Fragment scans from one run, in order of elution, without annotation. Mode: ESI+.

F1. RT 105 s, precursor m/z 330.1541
145.0117 18
146.0203 6
164.9786 7
186.1266 22
187.0273 7
207.0500 100
253.0094 7
258.0695 10
266.9745 5
268.1476 6
269.0153 8
270.0785 5
271.1985 4
272.0785 18
273.3182 4
289.1696 9
293.9987 6
295.0189 6
312.2462 9
313.1512 29

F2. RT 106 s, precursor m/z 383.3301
156.8684 6
247.2455 5
253.2151 5
284.8919 39
323.0471 9
365.0783 100
366.1178 9

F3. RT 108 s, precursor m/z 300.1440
122.1323 5
149.1308 5
153.0275 4
165.0101 5
198.0309 4
199.9394 6
207.1740 4
240.9205 13
256.2742 11
264.1263 6
265.1522 10
282.0879 46
283.0174 100

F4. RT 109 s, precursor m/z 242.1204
101.1075 9
103.0837 8
124.0767 6
140.0549 5
152.9498 5
169.0006 6
178.1903 5
182.1364 63
195.9979 7
196.9135 9
198.9224 9
200.0375 22
200.8971 26
206.1743 4
224.1911 100
225.1731 49

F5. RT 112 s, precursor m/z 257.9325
98.9449 19
109.0685 16
111.1381 11
115.0070 7
126.9599 5
142.0227 7
151.1041 5
152.0218 6
172.0610 9
185.0552 10
193.2088 6
195.1740 6
197.8373 10
201.9153 5
216.2502 5
216.8714 26
222.0012 6
223.2831 5
224.1163 7
230.1929 7
234.8564 7
239.1418 8
240.0922 81
241.0893 100

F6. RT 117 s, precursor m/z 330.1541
147.9537 5
158.0424 11
186.0449 24
187.0409 13
206.1072 12
207.1552 100
250.9635 4
264.0253 4
266.9244 9
270.0528 4
272.1272 8
295.0238 12
311.3569 10
312.1003 19
313.1104 31

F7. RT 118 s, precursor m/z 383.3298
157.0706 5
284.8925 24
323.0864 10
365.1060 100
366.2131 5
383.3304 59

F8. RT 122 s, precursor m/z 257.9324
98.8537 40
122.9328 5
157.1804 19
159.0133 8
160.1282 5
161.0079 13
200.1972 8
205.1810 4
212.0747 9
215.1063 8
216.8204 35
219.1322 4
222.2046 19
223.1477 16
226.0132 4
227.1749 8
239.1263 28
240.2026 47
241.1371 100

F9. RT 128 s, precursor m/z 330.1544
186.1058 26
187.1768 13
198.1467 6
207.1030 100
253.3097 11
254.2564 5
258.2293 6
269.2399 4
271.1878 12
272.2674 18
272.9472 6
286.1788 8
287.0820 5
288.9545 8
290.1831 4
299.2752 4
312.2585 32
313.1421 45
322.2677 5

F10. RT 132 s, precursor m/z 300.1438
81.0989 5
88.1102 4
90.0963 7
114.1130 7
123.9733 6
125.9871 5
154.0672 13
165.0801 7
167.7960 23
186.1494 11
189.1263 9
205.1030 12
209.0999 10
212.1069 16
214.9283 12
223.1269 14
227.1158 6
237.2100 5
238.1241 13
240.0517 35
242.0865 5
251.0131 5
254.2097 10
265.1248 19
267.1404 7
268.2743 7
280.1616 8
282.2141 99
283.0532 100
291.1800 6

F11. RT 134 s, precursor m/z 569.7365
215.1583 7
236.8727 5
251.8307 5
265.1942 4
323.1786 5
361.2031 5
373.1855 4
382.3098 11
394.3912 8
440.7085 5
449.0336 4
471.7075 100
479.3519 6
489.4858 7
492.5814 7
496.4397 6
507.3326 6
509.1790 13
510.2890 9
511.1943 14
512.2226 5
525.3881 4
526.5021 10
527.3090 11
533.3810 9
534.5583 7
535.4353 5
536.4313 5
537.2063 25
538.0900 26
551.1296 42
552.3216 63
553.3848 32
558.3510 86
561.0027 18

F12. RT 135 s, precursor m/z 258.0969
104.0745 100
113.9956 7
240.1142 24
241.1830 13

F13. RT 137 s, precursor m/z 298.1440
163.0944 27
164.1006 39
165.1068 6
218.1002 14
219.1063 25
220.1128 6
222.1061 13
222.1283 12
223.1127 6
247.1018 4
251.1325 14
252.1389 7
265.1117 61
266.1179 100
298.1463 32

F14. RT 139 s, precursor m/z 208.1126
88.0957 12
93.9679 7
95.0009 4
96.1340 7
144.1229 8
146.0670 24
148.1252 16
150.0915 50
162.1692 46
165.0809 24
166.0992 13
175.8775 8
188.9797 13
190.0282 100
191.0222 57

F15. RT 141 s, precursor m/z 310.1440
206.1306 6
233.1007 17
234.1521 44
250.1134 7
277.1283 100
278.2128 64
280.1577 17
292.1884 14

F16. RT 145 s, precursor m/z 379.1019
109.9760 24
166.0792 32
177.0967 23
195.0417 48
207.2647 24
260.1114 33
275.9932 23
305.7135 26
321.0507 100
374.8431 22

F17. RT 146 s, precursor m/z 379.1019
250.1415 8
264.1501 5
266.1777 4
272.1087 5
291.3050 5
319.1676 8
321.0382 100
336.2689 7
346.2780 8
347.2197 9
361.1577 19
362.1741 5
370.7711 39

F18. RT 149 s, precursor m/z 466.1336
114.0659 100
127.0153 15
197.0569 8
227.0676 51
353.0754 6
393.0851 7

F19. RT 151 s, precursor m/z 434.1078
113.9940 63
321.0690 100
416.2306 7
417.3458 12

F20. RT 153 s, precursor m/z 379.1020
123.0401 5
155.0070 6
160.0592 5
166.1580 5
183.0801 4
193.1650 7
213.0084 5
238.9742 6
247.1703 4
250.1457 6
253.0033 8
261.1289 5
264.1786 8
265.1553 10
266.0169 11
279.0179 10
283.0923 4
291.0863 11
294.0742 7
315.1345 5
319.1972 21
320.9965 100
346.1658 5
347.0801 12
361.1677 27
370.7191 17
379.0973 6

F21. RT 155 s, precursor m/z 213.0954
88.0608 4
137.9065 31
149.1196 7
153.0263 47
157.1012 6
164.9887 8
167.1048 11
170.1099 9
177.1866 5
181.1200 23
185.1285 14
195.0404 100
196.0226 48

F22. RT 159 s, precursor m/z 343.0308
122.9969 11
137.1725 4
137.9986 20
141.0625 10
142.9352 5
164.7975 14
167.9272 5
181.0291 11
183.0412 7
196.9551 31
197.9763 94
206.9593 4
210.0558 9
221.2415 6
223.1407 29
224.1989 6
233.0604 11
255.0101 46
257.2976 5
257.9619 11
261.1813 29
265.2748 15
268.1159 100
279.0444 25
283.1864 5
285.1553 17
301.1749 4
307.1993 6
311.2525 44
325.2533 18
326.1804 8

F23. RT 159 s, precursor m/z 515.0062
104.9919 34
186.9949 100
268.9980 47

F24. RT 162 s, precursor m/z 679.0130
104.9919 12
186.9951 49
268.9982 100
350.9174 6

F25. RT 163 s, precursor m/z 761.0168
432.9252 8
514.9459 20
596.9029 100
678.9083 47

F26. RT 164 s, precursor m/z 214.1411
92.0963 9
123.0373 7
137.9706 20
140.9019 7
149.8714 51
151.0294 100
152.0020 14
196.2196 46

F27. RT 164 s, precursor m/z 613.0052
104.9919 13
144.9846 13
186.9951 31
226.9876 100
241.0030 18
268.9981 40

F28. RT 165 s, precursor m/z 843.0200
514.8786 26
596.8971 9
678.8716 100
760.8453 43

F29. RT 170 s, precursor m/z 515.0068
104.9919 34
186.9949 100
268.9980 47

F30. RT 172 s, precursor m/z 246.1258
71.0041 5
84.9561 21
126.1043 10
135.0860 11
143.0291 25
145.0268 14
146.0085 7
156.1749 6
161.0665 8
164.1866 11
165.1473 21
169.1066 20
170.0892 6
186.1862 6
187.1218 11
188.0892 13
189.0490 16
190.1811 12
192.2371 9
200.2287 23
201.0944 10
201.9854 23
204.2201 31
210.1822 17
211.1505 9
214.1503 46
218.2587 6
228.1385 100
229.2397 97

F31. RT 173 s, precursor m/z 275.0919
125.0571 100
128.9533 19
143.0677 22
173.0240 27
275.0915 11

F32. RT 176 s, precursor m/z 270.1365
102.9778 16
120.0391 12
208.9526 11
210.1974 11
227.1738 100
238.1088 5
252.2312 8
253.1197 20

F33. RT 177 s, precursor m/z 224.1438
137.1121 6
163.0943 12
164.1004 33
164.1227 9
165.0545 6
165.1067 8
205.1048 36
206.1109 100
207.1172 37

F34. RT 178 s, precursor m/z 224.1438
164.0288 4
192.0907 13
205.0778 34
206.0787 100
207.0579 34

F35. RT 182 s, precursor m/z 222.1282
58.0795 6
99.0173 5
102.0798 25
123.1362 17
134.0491 7
149.1179 9
162.1895 23
163.1394 5
164.0580 9
172.1846 5
178.1169 13
189.2430 22
190.0565 100
190.7872 8
193.2244 5
194.1149 10
204.1035 35
205.0376 20

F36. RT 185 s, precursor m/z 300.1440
111.0123 9
123.0470 11
134.1097 7
146.0995 7
156.1417 7
160.1371 9
165.0440 12
168.1646 75
172.1531 6
180.9331 4
185.1020 6
191.0922 6
194.9099 7
200.1617 12
210.1514 14
212.2030 10
224.0522 4
226.1560 13
229.0155 7
236.1291 51
237.1183 7
240.2186 17
241.2667 4
243.1678 5
254.1755 14
258.3234 11
264.1322 27
265.1844 18
266.1663 4
267.1613 4
268.1493 25
272.0565 8
282.2017 82
283.1278 100
284.0325 5
290.9053 7

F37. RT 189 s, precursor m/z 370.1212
156.0779 8
294.1417 21
322.1761 100
338.1393 41
352.2585 5

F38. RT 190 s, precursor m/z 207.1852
165.1012 1
165.1143 5
175.0803 23
207.1852 100

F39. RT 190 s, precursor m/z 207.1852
119.0291 5
122.1323 8
133.0893 12
147.0865 16
149.1078 13
151.1408 9
161.0733 24
165.0153 100
166.0223 6
174.9921 22
176.1420 4
179.1721 16
189.2407 77
190.1357 11

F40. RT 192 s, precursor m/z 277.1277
109.0883 5
121.1377 6
123.0802 6
125.0389 9
126.0296 5
130.0605 7
139.0309 4
141.0739 5
151.1038 11
156.0282 21
156.8084 6
164.9552 5
167.0456 4
172.1360 13
175.1332 11
179.0958 6
181.2102 6
187.9960 9
189.1463 7
193.1469 5
195.0823 6
203.1556 59
207.1902 4
216.9853 44
218.1660 28
219.1281 75
221.0454 11
231.0059 23
234.1204 16
235.1596 19
241.1593 19
245.0741 28
246.1084 5
249.1946 16
259.1609 100
260.1075 14

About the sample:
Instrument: LTQ Velos ETD
Preparation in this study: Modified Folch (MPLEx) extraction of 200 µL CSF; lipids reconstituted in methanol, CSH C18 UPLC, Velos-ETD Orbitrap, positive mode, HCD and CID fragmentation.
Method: lipidomics LC-MS/MS positive mode
Run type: pooled QC
Dataset: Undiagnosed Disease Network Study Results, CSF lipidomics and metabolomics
